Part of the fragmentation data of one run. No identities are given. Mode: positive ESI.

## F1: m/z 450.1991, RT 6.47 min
<mass>450.199 432.187 318.064 365.202 212.966 222.991 331.189 217.210 218.997 181.980 208.962 254.007 322.189 331.212 145.035 341.180 369.131 215.085</mass>
<h>100 19 8 7 6 6 5 5 5 5 5 5 5 5 4 4 4 4</h>

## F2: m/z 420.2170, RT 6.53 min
<mass>420.213 272.251 236.908 400.219 158.956 184.075 211.169 132.990 242.944 261.139 210.961 121.099 385.303 117.998 198.095 274.756 149.093 177.035</mass>
<h>100 14 13 13 13 13 12 12 12 12 11 10 10 10 10 10 9 9</h>

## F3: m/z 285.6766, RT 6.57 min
<mass>184.074 104.106 192.958 228.977 112.990 226.016 136.931 240.031 236.988 277.173 162.944 254.992 277.019 149.036 118.997 262.924 239.786 105.108</mass>
<h>100 61 50 42 39 31 30 26 25 22 22 21 20 17 17 17 16 16</h>

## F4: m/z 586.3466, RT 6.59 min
<mass>104.106 459.283 518.357 184.074 460.292 584.240 185.076 125.002 519.366 73.023 107.862 457.263 520.379 551.284 209.006 550.270 437.244 105.110</mass>
<h>100 66 45 27 27 21 17 12 11 10 10 10 9 9 8 8 8 8</h>

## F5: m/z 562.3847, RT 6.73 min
<mass>503.308 104.107 504.308 505.306 288.925 482.910 332.146 158.966 203.135 543.301 251.009 500.273 275.013 387.329 99.046 189.113 341.890 367.344</mass>
<h>100 58 43 29 21 21 20 18 18 17 15 15 14 14 14 14 14 14</h>

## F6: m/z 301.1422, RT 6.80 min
<mass>162.948 184.073 198.969 104.107 180.956 112.991 136.928 210.968 261.718 225.049 130.027 192.886 242.069 181.020 216.969 253.117 125.003 129.069</mass>
<h>100 99 73 71 70 63 59 59 44 42 41 41 40 39 39 36 36 35</h>

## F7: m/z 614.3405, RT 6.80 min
<mass>104.107 487.274 546.354 488.281 485.307 146.982 164.920 547.357 553.204 571.175 138.070 539.785 168.146 240.981 383.172 129.073 504.282 106.112</mass>
<h>100 72 62 42 35 30 20 20 18 18 17 17 17 16 16 15 15 15</h>

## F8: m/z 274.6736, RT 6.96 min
<mass>184.073 104.105 162.951 131.002 236.978 112.993 136.930 192.962 228.987 180.959 229.996 240.025 163.954 174.954 166.061 158.936 154.943 185.076</mass>
<h>100 65 51 50 47 42 38 35 33 29 25 24 20 20 20 19 18 18</h>

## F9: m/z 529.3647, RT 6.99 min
<mass>473.301 104.107 474.305 200.951 470.281 173.129 476.729 157.090 460.881 511.373 105.114 197.978 443.245 154.066 484.232 163.151 399.368 522.409</mass>
<h>100 39 8 6 4 4 4 4 4 4 4 4 4 4 4 3 3 3</h>

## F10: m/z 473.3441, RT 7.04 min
<mass>473.345 341.224 104.110 300.881 339.220 147.118 236.161 271.168 311.151 172.943 184.886 334.078 135.003 318.908 200.156 471.295 284.348 338.912</mass>
<h>100 8 7 7 7 7 7 7 6 6 6 6 6 6 6 6 5 5</h>

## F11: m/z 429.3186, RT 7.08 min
<mass>429.319 321.661 232.927 413.226 343.087 158.967 341.191 337.247 363.190 122.069 315.229 427.235 158.111 225.189 249.177 317.190 317.105 218.079</mass>
<h>100 14 12 12 11 11 11 11 11 11 10 10 10 9 9 9 8 8</h>

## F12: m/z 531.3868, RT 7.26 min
<mass>531.387 473.299 236.151 104.108 458.209 226.948 359.128 105.108 297.851 473.363 246.189 271.122 262.931 390.075 472.285 236.932 330.208 461.239</mass>
<h>100 35 23 15 14 13 13 12 12 11 11 11 11 10 10 9 9 9</h>

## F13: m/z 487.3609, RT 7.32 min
<mass>487.356 217.949 305.191 299.189 450.206 109.105 158.966 380.225 405.195 385.185 319.079 173.082 303.136 179.967 421.205 331.117 367.189 301.140</mass>
<h>100 24 22 22 19 17 17 15 15 15 13 13 13 12 12 11 11 10</h>

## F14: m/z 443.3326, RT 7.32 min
<mass>443.333 300.698 249.096 198.117 304.083 209.063 424.258 203.183 199.043 441.323 107.961 152.069 176.981 441.281 367.184 189.013 233.958 321.312</mass>
<h>100 17 15 14 13 13 12 11 11 11 11 10 10 10 10 10 10 10</h>

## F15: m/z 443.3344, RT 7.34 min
<mass>443.335 301.053 349.196 416.156 80.041 168.928 261.132 220.939 349.162 250.936 261.976 159.114 438.930 259.174 129.091 439.518 285.254 404.862</mass>
<h>100 13 10 9 9 9 9 9 9 8 8 8 8 8 7 7 7 7</h>

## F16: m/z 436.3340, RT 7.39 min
<mass>141.048 436.336 168.062 148.088 157.047 176.971 156.036 158.041 133.111 181.058 343.318 293.147 208.189 182.077 237.107 169.058 107.967 415.129</mass>
<h>100 71 38 33 23 18 18 17 17 16 16 16 15 15 15 14 14 14</h>

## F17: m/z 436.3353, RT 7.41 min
<mass>141.048 436.331 148.087 168.058 419.327 154.126 143.045 149.092 162.012 340.280 134.989 146.998 263.053 165.084 201.081 323.652 418.332 304.305</mass>
<h>100 77 29 21 18 16 15 13 13 13 13 12 12 12 12 11 11 11</h>

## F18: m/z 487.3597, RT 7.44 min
<mass>487.361 383.203 273.131 304.680 179.143 384.865 313.282 349.181 387.301 189.011 342.265 401.162 277.175 472.336 445.291 200.945 200.968 129.986</mass>
<h>100 23 20 20 19 18 17 17 16 16 14 14 14 13 13 12 12 12</h>

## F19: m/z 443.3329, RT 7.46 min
<mass>443.338 245.222 304.694 150.972 273.095 342.184 347.113 157.102 335.185 411.286 164.920 282.094 299.254 263.137 281.099 345.287 366.227 184.080</mass>
<h>100 20 19 16 16 16 15 15 15 15 14 14 14 14 13 12 12 12</h>

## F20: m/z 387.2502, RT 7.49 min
<mass>341.179 342.184 387.249 241.076 119.084 194.062 252.104 193.079 223.070 176.048 219.061 323.176 105.071 278.120 231.102 233.082 359.191 347.209</mass>
<h>100 20 15 8 8 7 7 7 6 6 6 6 6 6 6 6 6 6</h>

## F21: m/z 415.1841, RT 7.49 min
<mass>347.194 326.207 150.129 348.196 342.184 173.079 413.080 197.074 343.164 113.097 373.276 301.133 373.310 328.190 189.011 413.173 304.128 349.181</mass>
<h>100 33 18 17 15 14 14 13 13 13 13 12 12 11 11 10 10 10</h>

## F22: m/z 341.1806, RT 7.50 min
<mass>341.181 185.044 111.980 184.041 119.015 119.086 166.026 303.124 205.052 97.967 171.066 105.071 221.045 121.103 211.063 146.113 193.052 201.044</mass>
<h>100 25 24 24 20 18 17 17 17 17 17 16 16 15 15 14 13 13</h>

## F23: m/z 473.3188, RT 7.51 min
<mass>341.179 342.184 359.187 347.197 133.101 147.116 105.070 303.232 290.115 121.102 195.173 341.235 119.084 145.064 337.294 201.168 201.126 249.152</mass>
<h>100 27 21 17 15 14 13 11 9 9 9 9 8 8 8 7 7 7</h>

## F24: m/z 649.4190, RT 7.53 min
<mass>347.196 348.202 345.158 305.153 647.404 226.946 575.309 484.407 156.141 449.227 383.266 324.889 349.207 647.459 477.354 494.135 401.203 287.117</mass>
<h>100 16 11 11 11 10 10 10 10 9 9 9 9 8 8 8 8 7</h>

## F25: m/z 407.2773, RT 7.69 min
<mass>407.280 295.146 293.140 124.946 347.224 282.173 281.170 341.202 249.080 215.065 242.919 149.029 218.194 294.232 404.766 140.964 342.162 353.849</mass>
<h>100 33 21 17 15 14 14 13 12 11 11 11 11 11 11 10 10 9</h>

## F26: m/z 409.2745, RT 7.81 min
<mass>409.271 149.024 113.000 258.941 281.176 214.170 310.204 124.997 146.106 317.195 340.129 407.192 368.191 323.226 169.050 136.008 141.046 306.200</mass>
<h>100 24 23 19 19 18 17 17 17 17 17 16 15 15 14 14 12 12</h>

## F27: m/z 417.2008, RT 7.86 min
<mass>349.210 350.209 415.299 307.262 281.238 351.213 376.172 343.171 162.975 263.062 150.127 140.996 311.231 333.281 343.204 369.317 329.199 149.136</mass>
<h>100 46 16 16 15 13 12 12 11 11 11 10 10 10 9 9 8 8</h>

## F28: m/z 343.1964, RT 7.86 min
<mass>343.194 232.068 163.044 147.116 245.089 194.134 129.068 179.109 91.069 115.055 235.134 165.099 141.025 218.056 263.101 211.062 243.092 171.030</mass>
<h>100 18 16 12 12 12 11 11 10 10 10 10 10 10 10 9 9 9</h>

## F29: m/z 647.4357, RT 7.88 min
<mass>343.193 361.205 344.195 362.211 327.215 345.196 349.218 347.189 328.216 277.184 390.243</mass>
<h>100 28 21 9 4 4 4 3 3 2 2</h>

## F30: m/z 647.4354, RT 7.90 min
<mass>343.194 344.194 361.203 362.211 349.206 344.153 543.305 379.174 403.334 184.070 343.267 450.142 327.202 283.164 142.048 236.926 299.106 345.189</mass>
<h>100 35 31 16 10 7 6 6 6 5 5 5 5 5 5 5 5 5</h>

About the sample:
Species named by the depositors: Scleractinia
Instrument: maXis
Preparation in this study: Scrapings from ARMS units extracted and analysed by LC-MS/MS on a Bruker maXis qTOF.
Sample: method: maXis qTOF LC-MS; material: ARMS unit scrapings; setting: coral reef with pH gradient, Papua New Guinea
Data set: Papua New Guinea pH gradient ARMS
